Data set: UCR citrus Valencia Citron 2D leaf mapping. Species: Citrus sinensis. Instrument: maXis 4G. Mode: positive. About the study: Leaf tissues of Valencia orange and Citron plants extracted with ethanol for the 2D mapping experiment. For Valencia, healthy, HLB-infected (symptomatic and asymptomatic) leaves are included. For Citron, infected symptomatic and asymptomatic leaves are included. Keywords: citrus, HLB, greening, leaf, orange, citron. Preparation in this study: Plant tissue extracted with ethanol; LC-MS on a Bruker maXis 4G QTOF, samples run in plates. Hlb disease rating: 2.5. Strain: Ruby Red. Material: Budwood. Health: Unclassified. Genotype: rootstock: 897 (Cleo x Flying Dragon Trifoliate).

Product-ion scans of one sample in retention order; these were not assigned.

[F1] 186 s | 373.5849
HIGH (over 30%) | 273.077	153.019
MID (5 to 30%) | 274.081	365.073	85.028
LOW (up to 5%) | 147.043	237.030	299.041	170.996	366.084	329.059	185.007	245.035	347.061	259.051	203.017	221.032	327.163	257.034	292.049	285.025	311.057

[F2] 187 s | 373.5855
HIGH (over 30%) | 273.075
MID (5 to 30%) | 153.018	274.080	147.042	365.079	203.021	257.037	327.157	259.047	201.006	302.049	311.057	85.028	119.049	252.080	225.007	206.996	310.072	207.062	319.083	347.038	325.089

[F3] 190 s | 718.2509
HIGH (over 30%) | 209.080	387.143	191.070
MID (5 to 30%) | 151.039	181.049	137.058	417.150	163.078	355.118	388.145	263.091	131.046	177.056	271.059	223.044	149.059	181.087	327.125	210.083	192.077	206.091	325.110

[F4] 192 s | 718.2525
HIGH (over 30%) | 271.060	209.079	387.144	191.071
MID (5 to 30%) | 417.164	163.074	181.048	137.058	355.108	210.084	245.081	263.091	177.056	145.040	167.069	223.044	179.020	207.066	138.084	153.019	193.091	418.148

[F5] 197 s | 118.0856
HIGH (over 30%) | 118.086
MID (5 to 30%) | 117.071	116.982	118.119	118.064
LOW (up to 5%) | 117.037

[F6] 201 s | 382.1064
HIGH (over 30%) | 335.078
MID (5 to 30%) | 326.068	325.104	293.078	237.027	326.110	201.056	201.005	265.084	225.004	307.094	337.068	327.043	137.062	219.018	243.016	350.086	205.055	221.065	272.062	261.032	345.055

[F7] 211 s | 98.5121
HIGH (over 30%) | 87.004	96.008

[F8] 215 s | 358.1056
HIGH (over 30%) | 335.087	317.080	287.092	326.085
MID (5 to 30%) | 85.028	153.017	129.053	343.049	253.056	219.017	327.088	225.006	237.029	344.093	161.057	243.018	319.051	147.068	288.095	186.020	195.024	103.039

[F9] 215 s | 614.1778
HIGH (over 30%) | 287.092
MID (5 to 30%) | 288.095	153.018	460.124	471.134	129.056	379.072	161.060	331.097	361.062
LOW (up to 5%) | 85.027	147.066	171.032	289.101	505.105	433.148	449.144	148.066

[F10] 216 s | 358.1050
HIGH (over 30%) | 317.080	335.091	326.085	287.090
MID (5 to 30%) | 161.059	153.017	85.028	347.097	219.012	237.031	129.054	253.057	319.053	250.046	327.087	343.052	244.048	259.046	326.046	358.106	263.050	128.982

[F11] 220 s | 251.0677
HIGH (over 30%) | 251.070
MID (5 to 30%) | 234.944	227.055	248.962	209.076	234.004	164.980	177.160	193.083	227.953	229.088	216.918	158.922	179.075
LOW (up to 5%) | 178.990

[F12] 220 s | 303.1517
HIGH (over 30%) | 303.151
MID (5 to 30%) | 259.083	281.070	294.150	259.107	260.925	260.097	182.997	191.960	194.119	273.136
LOW (up to 5%) | 169.063	271.107	179.983	217.084	211.108	161.043	268.929	195.943	290.094	138.042	141.988

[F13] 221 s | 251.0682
HIGH (over 30%) | 251.068
MID (5 to 30%) | 125.013	164.990	105.038	215.023	212.968	166.982	188.961	96.997	234.942

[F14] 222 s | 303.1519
HIGH (over 30%) | 303.152
MID (5 to 30%) | 294.146
LOW (up to 5%) | 288.146	265.109	259.095	221.105	290.082	187.091	250.106	275.113	217.091	206.082	111.048	227.107	246.122	262.142	267.096	226.116	298.160	287.138	297.157	165.031

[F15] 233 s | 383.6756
HIGH (over 30%) | 383.677
MID (5 to 30%) | 374.674	375.175	368.667
LOW (up to 5%) | 369.182	304.136	354.676	369.698	313.133	197.067	286.075	288.091	265.027	379.060	107.054	300.098	332.195	352.158	366.163	198.065	375.683	294.104

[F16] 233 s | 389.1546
HIGH (over 30%) | 389.155
MID (5 to 30%) | 210.084	130.069	354.943	368.876	266.088	350.129	247.261	377.177	381.148	181.040	319.012	209.076	252.107	365.152	155.066	225.107	268.926	292.072	387.179	178.010	187.098

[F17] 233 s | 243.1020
HIGH (over 30%) | 243.104	189.052	219.078
MID (5 to 30%) | 228.084	200.050	131.051	170.962	202.948	149.015	157.061	160.081	174.058	160.967	175.020	213.057	229.050	171.052	201.054	203.040	155.083	204.077	132.053

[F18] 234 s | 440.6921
HIGH (over 30%) | 440.687	408.689
MID (5 to 30%) | 409.191	170.062	130.064	288.083	389.146	370.878	411.178	223.115	433.692	434.200	224.059	432.701	342.886	180.779	263.054	371.673	282.895	182.021	197.107	316.891

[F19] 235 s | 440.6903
HIGH (over 30%) | 440.689	408.691	409.189	130.064
MID (5 to 30%) | 438.722	339.123	419.034	410.216	380.651	262.118	260.114	294.075	128.052	369.169	395.194	438.178	131.070	344.657	186.073	190.243	207.069	213.088

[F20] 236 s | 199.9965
HIGH (over 30%) | 199.997	176.980
MID (5 to 30%) | 175.970	185.047	187.044	194.992	174.963	157.104	114.974	158.957	197.059	159.961	182.985	198.078	180.984	158.003	128.060	153.020	194.054	152.950	168.961	130.087

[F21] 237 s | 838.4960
HIGH (over 30%) | 838.496
MID (5 to 30%) | 725.415	607.218	207.064	835.316	256.137	836.320	245.126	566.794	810.495	209.072	606.190	365.137	664.100
LOW (up to 5%) | 355.113	708.811	770.664	361.081	374.048	611.996	708.396	454.924

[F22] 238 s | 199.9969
HIGH (over 30%) | 199.995	197.060
MID (5 to 30%) | 188.054	158.970	176.984	194.053	170.959	124.999	158.003	159.037	194.990	165.031	176.012	176.941	177.048	198.055	185.047	152.992	174.976	114.971	165.991	142.984

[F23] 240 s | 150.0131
HIGH (over 30%) | 150.014
MID (5 to 30%) | 132.001	147.061	129.959	136.044	143.985	131.012	130.964	128.015

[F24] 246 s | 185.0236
HIGH (over 30%) | 170.042	161.036	143.993	162.009	161.102	167.012	143.008	146.939	172.967	144.018	179.952
MID (5 to 30%) | 179.041	124.972	160.977	99.049	115.972	161.972	157.067	84.959	133.980	178.978	142.828

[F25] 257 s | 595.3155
HIGH (over 30%) | 595.314	440.220	337.101	275.139	146.058	128.106
MID (5 to 30%) | 295.159	301.152	441.230	259.147	86.096	336.952	223.077	327.135	355.104	430.861	282.114	302.155	217.090	383.821	592.704	388.666

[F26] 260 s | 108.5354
HIGH (over 30%) | 98.512
MID (5 to 30%) | 87.006	96.009	106.521	86.006

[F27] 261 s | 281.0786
HIGH (over 30%) | 258.094	135.004	220.135	248.139	267.082	248.107	250.029	138.927	211.029	229.041	270.941	199.996	259.061	279.152	127.035	161.131	250.976	234.968	269.922

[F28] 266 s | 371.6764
HIGH (over 30%) | 371.676
MID (5 to 30%) | 340.661	327.650	349.659	362.667	350.165	328.156
LOW (up to 5%) | 327.155	279.126	341.158	363.667	354.894	353.667	262.104	217.085	277.138	292.124	329.114	348.670	326.658	363.162	197.039

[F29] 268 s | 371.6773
HIGH (over 30%) | 371.677
MID (5 to 30%) | 349.665	349.043	327.652
LOW (up to 5%) | 350.166	343.086	327.163	328.168	231.111	225.095	354.886	206.086	244.131	181.066	344.095	285.116	206.045	221.109	224.079	208.042	230.127	315.915

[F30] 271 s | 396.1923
HIGH (over 30%) | 396.193
MID (5 to 30%) | 382.199	373.687
LOW (up to 5%) | 177.064	326.164	250.113	349.051	297.145	215.076	325.120	354.881	368.174	202.912	339.651	355.879	152.148	367.677	340.164	382.700	195.114	366.081	218.085

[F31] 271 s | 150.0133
HIGH (over 30%) | 150.013
MID (5 to 30%) | 88.015	122.020	110.993	132.002	128.020

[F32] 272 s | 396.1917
HIGH (over 30%) | 396.192
MID (5 to 30%) | 382.196
LOW (up to 5%) | 382.698	333.666	387.193	387.683	334.173	340.152	383.192	388.182	306.147	232.114	382.160	210.092	249.120	297.125	323.160	373.184	204.926	331.674	352.672	283.125

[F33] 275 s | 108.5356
HIGH (over 30%) | 96.008	87.002	95.011	105.011

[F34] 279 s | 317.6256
HIGH (over 30%) | 283.103	238.105
MID (5 to 30%) | 243.099	135.078	229.096	150.062	306.114	284.100	274.096	282.097	309.092	207.085	234.099	203.069	220.092	252.088	217.124	215.091	157.101	121.103	126.968	199.085

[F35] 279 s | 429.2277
HIGH (over 30%) | 427.194	411.220	429.221	323.203	412.232
MID (5 to 30%) | 305.191	393.205	171.081	263.140	281.185	197.132	237.123	279.166	394.214	253.158	126.999	368.838	393.929	375.059	159.083	205.083	206.069

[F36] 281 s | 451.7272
HIGH (over 30%) | 451.727
MID (5 to 30%) | 437.731
LOW (up to 5%) | 388.696	319.092	438.236	305.130	378.195	351.170	296.130	353.167	388.188	445.834	381.181	364.232	274.244	310.911	318.154	346.840	214.089	232.112	234.115	285.227

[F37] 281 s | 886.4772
HIGH (over 30%) | 886.484
MID (5 to 30%) | 865.489
LOW (up to 5%) | 859.498	782.323	858.479	444.263	397.020	866.496	702.241	342.180	385.124	865.410	151.073	331.186	336.909	662.355	683.689	809.989	163.069	300.196	580.324	586.772

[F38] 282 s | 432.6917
HIGH (over 30%) | 432.692
MID (5 to 30%) | 130.064
LOW (up to 5%) | 418.690	369.161	170.063	368.154	361.146	369.659	390.681	199.037	419.694	358.116	373.661	345.206	259.097	383.180	201.048	319.144	388.271	394.918	240.096	276.123

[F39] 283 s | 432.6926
HIGH (over 30%) | 432.691
MID (5 to 30%) | 130.063
LOW (up to 5%) | 419.199	177.141	312.840	318.113	210.055	283.129	171.060	277.122	220.994	312.114	321.130	341.152	402.207	254.911	274.131	369.156	418.709	293.123	368.159	368.214

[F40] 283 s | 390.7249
HIGH (over 30%) | 86.096	130.066
MID (5 to 30%) | 159.091	256.144	284.143	349.146	341.159	301.168	125.068	390.724	200.101	320.180	131.072	355.184	334.180	339.213	280.181	185.127	143.078	300.170	326.697	384.227

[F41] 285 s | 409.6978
HIGH (over 30%) | 409.697
MID (5 to 30%) | 130.065
LOW (up to 5%) | 345.165	374.184	360.184	396.206	339.157	170.057	395.699	402.704	387.125	283.147	228.066	400.692	338.168	354.170	299.103	339.677	387.724	244.089	408.162	401.712

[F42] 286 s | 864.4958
HIGH (over 30%) | 864.499	620.375
MID (5 to 30%) | 217.134	493.313	256.170	266.156	621.369	338.195	240.143	450.272	353.221	765.439	337.188	422.275	694.400	423.276	246.125	245.131	408.226	521.276	413.216	241.144

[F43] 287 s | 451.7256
HIGH (over 30%) | 451.724
MID (5 to 30%) | 437.727	345.679
LOW (up to 5%) | 423.751	168.102	401.186	443.223	229.089	268.138	279.138	333.113	382.358	400.324	346.179	360.841	405.948	266.064	268.095	272.258	416.677	315.038	426.655

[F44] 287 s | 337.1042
HIGH (over 30%) | 337.105	282.094
MID (5 to 30%) | 294.103	282.063	312.926	177.051	314.115	273.101	285.108	196.069
LOW (up to 5%) | 253.289	189.168	283.099	294.925	310.116	255.078	305.128	97.993	179.050	186.087	275.088	132.994

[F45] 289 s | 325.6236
HIGH (over 30%) | 271.095	239.067	213.058	259.100	201.093	290.079	293.058	161.022	298.112	198.058
MID (5 to 30%) | 302.085	206.084	145.086	226.058	237.066	147.042	253.035	283.728	253.090	185.057	241.049	285.111

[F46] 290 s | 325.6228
HIGH (over 30%) | 302.091	282.097	271.098	240.065	285.103	205.053	223.075	131.976	303.091	161.059	174.039	214.074	259.093	307.992	225.089	241.054	294.098	95.014	228.074	229.079	295.132	281.109

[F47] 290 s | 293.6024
HIGH (over 30%) | 282.094
MID (5 to 30%) | 269.082	251.075	223.076	211.107	212.070	252.067	284.105	208.066	291.102	97.992	206.073	155.075	163.980	273.072	279.058	131.090	161.063	189.055	223.154	81.033	204.060

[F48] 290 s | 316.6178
HIGH (over 30%) | 282.093
MID (5 to 30%) | 294.102	305.109	291.093	273.089	268.099	149.059	243.080
LOW (up to 5%) | 251.096	214.064	272.104	171.991	285.095	245.148	241.076	281.111	172.081	236.089	281.798	95.049	201.044	277.114

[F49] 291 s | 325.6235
HIGH (over 30%) | 271.094	239.070	229.053	297.116	95.011	285.113	294.102
MID (5 to 30%) | 195.109	282.094	211.086	272.103	257.081	131.973	224.091	293.088	155.088	209.051	242.137	260.113	192.060	251.098	259.097

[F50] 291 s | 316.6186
HIGH (over 30%) | 282.094
MID (5 to 30%) | 294.102	149.061	291.099	273.089	305.111	95.012	201.065	199.071	208.077	283.096
LOW (up to 5%) | 246.080	303.096	186.068	161.061	285.104	284.774	215.059	92.987	133.067	182.078	207.079

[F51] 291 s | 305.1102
HIGH (over 30%) | 282.093	290.083	259.097
MID (5 to 30%) | 205.068	302.088	291.072	234.122	257.080	296.174	260.108	281.117	208.198	229.051	220.092	163.019	273.067	297.314	169.104	206.102	219.051	121.031	164.895

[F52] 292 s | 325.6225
HIGH (over 30%) | 271.099	285.113	297.110	239.070	259.099	303.056	256.948	288.162	285.040	302.093	153.043	312.070	255.057	304.062	241.076	175.083	240.072	318.801	239.145	99.092	264.075	198.958

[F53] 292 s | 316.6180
HIGH (over 30%) | 282.094	149.060
MID (5 to 30%) | 291.097	210.087	273.091	259.094	305.109	172.059	294.111	229.101	246.106	231.117	171.079	199.077	276.917	135.081	252.958	279.137	284.951	216.967	262.092	296.343

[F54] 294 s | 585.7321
HIGH (over 30%) | 585.733
MID (5 to 30%) | 130.066	159.092	170.059
LOW (up to 5%) | 528.225	576.721	549.749	436.158	131.065	493.699	291.100	169.074	309.109	393.152	492.671	535.661	129.104	345.241	501.340	537.221	529.204	572.726

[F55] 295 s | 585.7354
HIGH (over 30%) | 585.734
MID (5 to 30%) | 130.066
LOW (up to 5%) | 577.740	259.099	378.661	406.161	478.687	486.841	170.063	517.082	432.169	450.184	456.225	569.244	142.066	521.180	577.233	413.329	464.699	553.818	333.098	414.101

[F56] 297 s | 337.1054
HIGH (over 30%) | 337.108
MID (5 to 30%) | 294.913	312.927	276.911	335.183	302.972	308.904	256.899	313.049
LOW (up to 5%) | 331.403	304.932	330.882	282.098	249.022	275.947	290.891	235.135	302.854	317.067	278.908	135.117	314.926

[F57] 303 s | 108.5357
HIGH (over 30%) | 87.004
MID (5 to 30%) | 86.006	105.008	86.958	98.017	103.994	95.030	95.993	96.013	95.013

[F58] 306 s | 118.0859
HIGH (over 30%) | 118.085
LOW (up to 5%) | 98.014

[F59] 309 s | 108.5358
HIGH (over 30%) | 87.003	96.011	99.015	86.984
MID (5 to 30%) | 90.939

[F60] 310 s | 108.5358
HIGH (over 30%) | 87.005	96.074	97.030	99.004	95.030	96.007	103.019

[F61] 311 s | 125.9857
HIGH (over 30%) | 84.959
MID (5 to 30%) | 102.971	124.031	102.956	113.147

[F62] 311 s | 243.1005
HIGH (over 30%) | 189.054	187.042	219.047	229.083	161.071	215.076	143.081	159.032	180.970	178.976	200.051	132.082	223.067
MID (5 to 30%) | 145.070	188.068	216.996	194.904	219.084	173.060	172.058	193.953	201.058

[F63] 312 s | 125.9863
HIGH (over 30%) | 84.961
MID (5 to 30%) | 102.967	85.962	84.905
